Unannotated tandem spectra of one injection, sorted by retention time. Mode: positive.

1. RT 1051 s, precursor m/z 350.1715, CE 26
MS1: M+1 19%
100.0371 2
100.0717 3
109.0757 3
113.0696 3
120.0474 2
121.0301 7
122.0320 2
123.0074 2
135.0103 13
152.1149 2
154.0966 2
167.1126 3
170.1264 2
195.9747 2
196.9702 3
201.0031 2
202.0869 7
214.1523 2
217.0154 2
220.0982 2
238.1079 11
248.0852 2
261.1260 2
265.0917 2
265.1177 27
266.1018 8
266.1200 4
278.1250 2
279.1345 26
280.1327 4
313.1396 2
316.1661 3
331.1401 2
332.1230 2
332.1654 2
350.1705 100

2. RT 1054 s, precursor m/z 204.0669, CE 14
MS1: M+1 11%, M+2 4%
101.0040 2
103.0197 51
104.0201 8
105.0014 1
105.0163 4
105.0344 3
113.0032 2
114.1000 1
116.0109 3
116.9990 1
117.0365 2
121.0992 1
127.0354 3
129.0355 3
130.0311 4
131.0148 33
133.0099 3
133.0303 11
135.0059 3
140.1152 2
141.0346 15
146.0697 4
147.0449 3
147.0618 6
149.0252 3
154.9784 4
158.0633 5
159.0451 100
160.0472 14
161.1158 2
177.0730 2
178.0944 3
185.0725 2
186.0506 5
188.0901 2
204.0677 43

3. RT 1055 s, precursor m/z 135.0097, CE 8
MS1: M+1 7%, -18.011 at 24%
103.0160 2
104.9979 17
107.0142 9
107.0598 5
109.0764 4
119.0154 4
119.0455 2
119.0574 7
135.0098 100

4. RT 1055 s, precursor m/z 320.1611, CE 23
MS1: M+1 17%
102.0532 3
107.0167 2
110.0679 2
110.0936 2
112.0748 4
114.0977 1
121.0297 1
121.0721 1
124.0848 9
125.0939 23
126.1019 1
127.0848 5
128.0828 3
132.0997 1
135.0091 3
135.0988 1
138.1003 8
140.1197 3
146.0429 1
147.1138 1
149.1317 2
151.1497 1
155.1245 2
178.0948 2
182.1240 4
183.1303 1
184.1443 1
202.0859 2
218.0841 1
238.1099 1
260.0795 1
273.0024 1
284.1412 2
291.1288 2
302.1480 5
320.1607 100

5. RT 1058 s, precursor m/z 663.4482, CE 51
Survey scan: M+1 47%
123.1122 4
133.1025 2
134.0242 3
135.9053 1
136.0597 19
147.1138 4
154.1187 2
192.0978 3
233.1856 4
247.1960 2
251.0393 9
266.1011 2
283.1596 4
327.0755 64
363.1737 3
371.2425 4
383.0432 3
383.1373 99
383.6783 2
439.1997 100
440.9385 2
448.4072 3
493.2432 1
495.2607 59
496.2115 1
551.3234 4
647.4186 2

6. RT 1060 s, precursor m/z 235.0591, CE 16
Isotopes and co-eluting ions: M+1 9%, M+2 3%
122.0813 6
135.0058 4
138.9545 4
141.0361 6
142.1181 9
144.9800 3
146.0333 5
152.0160 2
152.0461 3
159.0439 7
177.0177 3
192.0640 1
209.1022 8
214.0406 3
217.0471 4
235.0591 100

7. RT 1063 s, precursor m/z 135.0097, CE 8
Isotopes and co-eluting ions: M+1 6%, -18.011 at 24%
104.9994 7
107.0130 10
107.1230 1
109.0733 4
119.0154 3
119.0573 8
135.0085 100

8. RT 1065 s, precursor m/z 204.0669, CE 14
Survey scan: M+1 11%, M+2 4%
102.0886 6
103.0198 79
104.0219 4
105.9994 2
113.0029 4
115.0185 8
116.0478 2
116.9956 2
117.0365 4
121.0277 2
123.0112 2
127.0533 2
129.0317 4
130.0304 10
131.0143 49
132.0637 3
133.0942 3
141.0360 20
146.0302 3
147.0462 11
147.0616 4
147.1156 5
150.0710 2
158.0344 5
158.0648 4
159.0210 2
159.0442 100
160.0491 7
161.0558 8
163.0385 6
173.0598 4
176.0694 7
177.1132 3
189.1173 7
204.0666 54

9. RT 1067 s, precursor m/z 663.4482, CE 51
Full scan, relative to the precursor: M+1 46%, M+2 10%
116.0645 6
126.0976 2
135.0784 3
135.1148 4
136.0394 1
136.0595 16
149.0208 3
159.1091 2
166.0324 5
183.0643 4
189.1168 5
210.1239 4
251.0383 2
287.2316 2
307.1046 2
316.1046 3
327.0736 60
363.1607 1
383.1385 68
420.2141 1
439.1559 3
439.1978 100
440.2074 6
495.2607 55

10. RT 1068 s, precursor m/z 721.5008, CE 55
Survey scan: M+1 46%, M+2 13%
107.0706 21
107.0815 20
109.0649 29
127.0847 39
131.0650 17
136.0112 40
143.0821 18
146.0521 21
154.0964 20
159.0437 23
179.0394 11
181.0352 100
185.0014 15
193.2000 9
232.0861 7
265.2270 28
282.2812 14
291.1383 30
291.9648 7
309.0424 18
327.0792 31
346.1079 23
350.2690 14
354.3676 13
383.1392 50
439.2009 80
494.5541 12
495.2695 38
496.3293 8
496.8632 10
550.3426 10
608.8126 11
688.1695 32
718.8040 10
719.6797 8
719.8151 20

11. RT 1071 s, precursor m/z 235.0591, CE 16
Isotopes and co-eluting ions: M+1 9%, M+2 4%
102.0884 13
129.0358 6
129.0579 5
135.0057 3
141.0362 4
150.0899 9
159.0430 7
160.1325 2
162.1244 4
164.9649 3
186.0732 1
216.1706 2
217.0471 1
235.0582 100

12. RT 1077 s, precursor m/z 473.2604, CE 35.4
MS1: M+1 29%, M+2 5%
108.0422 46
111.0897 29
133.0839 42
135.1159 47
136.0811 100
139.0948 32
141.0363 30
144.9464 29
163.0355 49
163.1093 31
165.0902 46
174.0508 30
176.1477 36
178.9784 33
189.1216 44
193.0934 72
208.1409 46
224.1651 36
233.1494 98
237.9845 29
253.1561 26
261.1210 31
262.0648 46
266.0992 34
270.1500 64
271.2397 88
283.2635 51
297.1710 40
306.1257 63
323.9046 27
332.1548 49
367.0807 53
438.2099 47
441.1942 30
455.4257 46
471.2276 37

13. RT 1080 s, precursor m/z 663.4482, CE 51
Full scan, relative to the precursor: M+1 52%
114.1273 2
115.0875 2
121.0640 2
131.0770 2
136.0614 14
145.0474 6
147.1146 12
157.0905 1
195.1168 2
251.0471 7
266.1012 4
307.1059 8
310.0491 3
327.0765 44
363.1861 2
381.1176 4
383.1383 100
383.6502 1
384.8402 4
439.2012 93
439.4405 3
440.2001 1
440.3536 1
495.2613 66
495.3041 1
551.2633 4

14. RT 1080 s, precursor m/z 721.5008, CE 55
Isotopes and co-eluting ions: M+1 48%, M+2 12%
106.0855 23
109.0994 12
114.9997 7
140.0699 12
156.0576 20
179.0406 12
181.0392 16
202.1057 18
227.1942 34
241.1554 11
248.9733 17
269.2235 25
294.9431 7
315.0906 40
316.0923 24
321.1463 10
327.0901 18
340.2029 9
418.1248 6
431.2006 13
439.1954 100
442.2777 5
482.5320 11
494.9243 3
495.2656 23
536.5894 9

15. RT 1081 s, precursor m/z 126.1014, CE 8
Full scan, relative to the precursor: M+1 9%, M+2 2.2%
125.1055 4
126.1011 100

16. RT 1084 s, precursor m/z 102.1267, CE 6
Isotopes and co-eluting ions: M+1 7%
102.1268 100

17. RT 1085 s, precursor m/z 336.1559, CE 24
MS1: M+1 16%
100.0737 11
100.1129 3
113.0696 3
115.1234 4
125.1057 3
126.1077 5
127.0847 4
128.1037 3
129.0318 5
135.0096 13
138.9483 4
146.0555 4
159.0453 22
164.9644 4
180.1566 3
182.9590 3
190.9800 6
194.9749 8
200.9982 5
202.0009 5
202.0854 4
206.0362 4
218.0352 4
219.0120 18
220.0119 7
229.0998 10
238.1057 5
251.1432 3
258.1231 3
261.0586 8
265.1190 80
266.1169 6
304.2277 3
309.1776 8
317.1644 3
336.1555 100

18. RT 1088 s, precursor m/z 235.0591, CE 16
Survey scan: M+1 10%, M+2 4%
104.0187 2
121.0644 8
134.1167 6
135.0095 8
137.0690 3
138.9533 7
149.0676 8
160.1306 23
186.1828 9
193.0935 2
194.9769 3
199.0329 4
217.0502 12
218.0745 3
219.0115 9
235.0585 100

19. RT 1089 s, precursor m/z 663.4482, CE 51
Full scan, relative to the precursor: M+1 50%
101.0565 3
107.0850 2
127.0640 5
135.0257 1
135.1158 4
136.0602 23
137.0624 3
141.0981 3
143.0783 2
147.1148 4
169.1008 1
186.1210 5
197.0586 2
205.0773 6
206.0260 2
251.0509 5
307.1039 5
323.9359 3
327.0746 40
327.1421 2
361.2253 3
361.2787 4
383.0577 2
383.1361 79
383.2067 3
439.1989 100
439.7764 1
459.2539 3
495.2260 3
495.2600 69
495.5049 2
530.1069 2
661.4453 1

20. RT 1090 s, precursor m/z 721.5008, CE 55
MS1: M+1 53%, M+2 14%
100.0383 34
113.0595 43
118.0675 48
129.0655 21
133.0259 9
133.0827 25
149.0979 9
153.1037 18
154.0971 38
167.0695 29
179.0402 56
181.0345 44
183.0314 31
183.9930 19
184.0738 25
202.1057 20
216.1143 15
218.0538 13
224.2005 47
251.0438 33
287.1790 34
311.2142 16
314.0908 17
338.3369 45
342.0432 15
383.1349 100
439.1996 12
445.4413 29
495.2553 65

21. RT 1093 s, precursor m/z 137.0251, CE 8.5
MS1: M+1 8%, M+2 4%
105.9997 3
106.9961 3
109.0139 5
119.0155 13
121.0376 3
137.0251 100

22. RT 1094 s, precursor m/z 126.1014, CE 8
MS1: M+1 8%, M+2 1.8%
111.0273 1
111.0528 2
126.1014 100

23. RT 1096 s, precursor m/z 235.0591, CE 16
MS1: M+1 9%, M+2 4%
103.0134 17
110.0682 8
131.0132 10
133.0293 4
135.0065 6
137.0933 9
138.9510 5
151.1074 6
159.0455 17
160.1311 18
163.0249 11
218.0822 10
221.0728 6
235.0583 100

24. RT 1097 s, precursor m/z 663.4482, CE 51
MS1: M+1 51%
109.0727 3
119.0337 3
121.0296 5
123.0865 1
136.0607 10
147.1151 26
157.0945 3
161.1317 3
217.1540 4
251.0438 1
292.2923 3
299.1977 1
307.1046 2
326.7627 1
327.0763 30
327.8527 1
363.1673 3
371.4521 1
383.1379 74
383.3509 1
439.1991 100
440.2014 7
474.5454 2
495.2626 52
513.2991 2
548.0840 2
644.3339 2
647.4046 1

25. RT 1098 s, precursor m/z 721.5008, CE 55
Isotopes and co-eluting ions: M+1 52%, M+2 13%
107.0850 30
110.0459 74
112.0984 15
115.1230 52
117.0706 29
124.1185 45
143.0783 71
153.0711 10
177.1150 25
178.0802 21
179.0437 58
183.9938 11
184.0741 43
198.0466 21
201.0186 100
255.2060 28
266.1097 36
283.2538 60
291.1739 51
308.2946 34
310.2987 19
327.0838 50
333.1460 12
337.1176 26
340.1102 44
366.2068 88
371.1625 28
383.1404 43
439.1558 56
439.1980 65
495.2662 71
501.1891 39
507.3044 21
576.0924 64
702.6007 31
719.2072 13

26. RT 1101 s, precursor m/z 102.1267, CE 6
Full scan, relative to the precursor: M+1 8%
101.0703 4
102.0444 2
102.1263 100
102.2151 2

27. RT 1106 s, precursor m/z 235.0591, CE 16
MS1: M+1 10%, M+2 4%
102.0888 13
108.0456 12
110.0679 15
115.0222 5
115.0775 7
119.0800 7
126.0880 6
134.0280 11
141.0329 7
149.0208 5
149.0676 5
159.0430 12
161.0388 3
208.0863 2
217.0432 22
235.0579 100

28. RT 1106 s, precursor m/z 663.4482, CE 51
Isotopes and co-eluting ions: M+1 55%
104.0613 2
110.0234 8
123.1155 5
124.0835 3
136.0637 5
147.1100 4
175.0131 2
175.1063 2
251.0410 6
264.2693 2
327.0742 43
359.2687 1
383.1379 100
383.2145 2
405.3434 2
413.2442 2
422.2439 1
423.1747 3
439.1974 94
439.3018 1
495.1560 1
495.2609 55
551.3152 2
566.1329 2
659.3602 4
661.1408 2

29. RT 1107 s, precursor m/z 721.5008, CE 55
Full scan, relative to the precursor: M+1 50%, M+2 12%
104.1040 24
105.0871 7
109.0982 48
112.0745 11
116.0666 14
123.0781 100
126.0347 31
135.0784 50
137.1302 24
179.0384 43
181.0322 32
183.0314 14
256.1572 52
266.0976 18
277.2182 50
327.0732 42
356.2112 38
383.1327 41
432.4164 29
437.1948 41
439.1924 46
495.2585 46
680.0607 17

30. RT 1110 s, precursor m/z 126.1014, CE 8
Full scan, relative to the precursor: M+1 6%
109.0581 1
124.1117 2
126.1011 100

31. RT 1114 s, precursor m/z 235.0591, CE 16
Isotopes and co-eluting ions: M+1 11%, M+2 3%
102.0497 7
131.0849 5
156.9950 3
159.0470 16
160.1261 5
178.1087 3
192.0651 6
194.1261 5
209.1067 6
215.1835 3
217.0488 3
235.0581 100

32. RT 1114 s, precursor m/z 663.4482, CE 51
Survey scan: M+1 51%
105.0696 2
125.0942 4
127.0830 2
136.0599 3
137.0654 2
143.0824 5
147.1150 7
176.8505 3
201.1116 1
233.1697 1
250.2498 3
251.0444 10
255.0548 3
281.1275 2
307.1074 7
320.2923 2
327.0755 41
334.1253 2
363.1704 6
383.0577 3
383.1366 82
384.1422 2
423.1676 2
439.1561 3
439.1985 100
440.9457 2
495.2076 1
495.2604 47
496.2448 1
551.3275 2
648.4152 4

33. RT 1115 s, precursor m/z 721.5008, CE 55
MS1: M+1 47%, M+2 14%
139.0826 25
154.0935 72
163.1096 24
170.1858 32
183.9939 26
242.1967 34
291.1741 16
295.2592 23
339.1349 18
383.1339 100
394.3732 17
424.3517 9
439.2005 58
495.2575 44
660.2814 10
718.3569 18
719.9741 18

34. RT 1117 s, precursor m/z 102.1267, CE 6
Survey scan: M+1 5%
101.0005 1
102.0462 2
102.0884 7
102.1268 100

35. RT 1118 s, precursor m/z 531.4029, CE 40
100.0743 6
103.0949 2
104.9991 100
105.0678 5
106.0030 3
113.0623 2
115.0196 8
115.1271 4
119.0815 4
120.0893 2
121.0636 3
127.0728 4
134.0684 4
135.0784 3
140.0908 5
142.9950 2
143.0143 9
149.0219 5
149.0974 3
157.0956 4
165.0892 4
177.0181 7
177.1243 2
227.1945 4
233.1861 4
241.1176 3
266.1023 3
284.2614 4
346.2357 4
350.1057 2
352.1421 3
361.0664 3
424.4153 2
440.1563 3
449.1917 2
516.0486 2

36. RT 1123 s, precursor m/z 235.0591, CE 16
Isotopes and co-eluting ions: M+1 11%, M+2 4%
102.0885 10
111.0534 13
133.0942 6
135.0096 13
136.0069 11
159.0464 15
160.1297 10
165.0709 8
235.0592 100

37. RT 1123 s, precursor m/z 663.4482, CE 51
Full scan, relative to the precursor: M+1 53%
101.0229 2
105.0656 3
109.0963 3
135.0599 3
136.0601 5
138.0902 4
147.1141 6
154.1308 4
161.1317 5
170.2081 2
251.0401 8
266.1067 2
267.1855 1
292.3023 5
307.1133 4
312.2023 4
327.0743 40
368.1082 1
383.1377 94
384.1417 3
439.1987 100
439.2848 2
439.3976 1
439.6693 1
439.8130 2
476.1786 3
495.2615 72
495.3815 2
551.3239 5
585.0402 2

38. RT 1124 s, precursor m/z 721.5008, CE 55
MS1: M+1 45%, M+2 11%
102.0887 62
107.0814 27
126.0348 45
127.0848 52
131.0730 60
156.9345 62
166.1570 30
173.0827 34
174.0968 56
179.0390 70
180.1124 29
183.9907 52
197.1214 76
202.1054 22
203.1120 49
252.0841 17
269.1892 55
305.1000 14
327.9788 40
383.1464 22
388.1389 75
439.2002 82
495.2602 100
515.0760 20
551.3229 15
718.8157 47
719.4882 29

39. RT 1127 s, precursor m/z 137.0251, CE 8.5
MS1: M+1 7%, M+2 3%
106.0029 3
119.0139 19
120.0168 4
121.0376 5
137.0250 100

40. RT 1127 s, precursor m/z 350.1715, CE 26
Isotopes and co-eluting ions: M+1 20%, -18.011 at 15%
100.0733 8
112.0462 4
121.0329 4
122.9563 4
135.0099 5
141.0946 5
142.0927 4
146.0810 5
160.0021 5
160.0388 3
162.9849 3
168.1473 4
191.0483 4
201.0021 3
202.0497 13
202.0853 4
209.1316 3
212.1640 6
213.1590 3
214.1528 5
219.0116 3
220.0591 6
238.1055 3
247.1088 12
261.0595 4
261.1215 19
262.0604 6
265.1190 39
266.1017 23
279.1337 36
280.1337 7
281.1413 3
316.1653 5
336.7022 5
345.1257 4
350.1715 100

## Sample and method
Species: Homo sapiens
Acquired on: Agilent 6550 QTOF
Sample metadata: material: follicular fluid; method: HILIC positive mode; fertility status: Control; sample source: Follicular fluid
Project: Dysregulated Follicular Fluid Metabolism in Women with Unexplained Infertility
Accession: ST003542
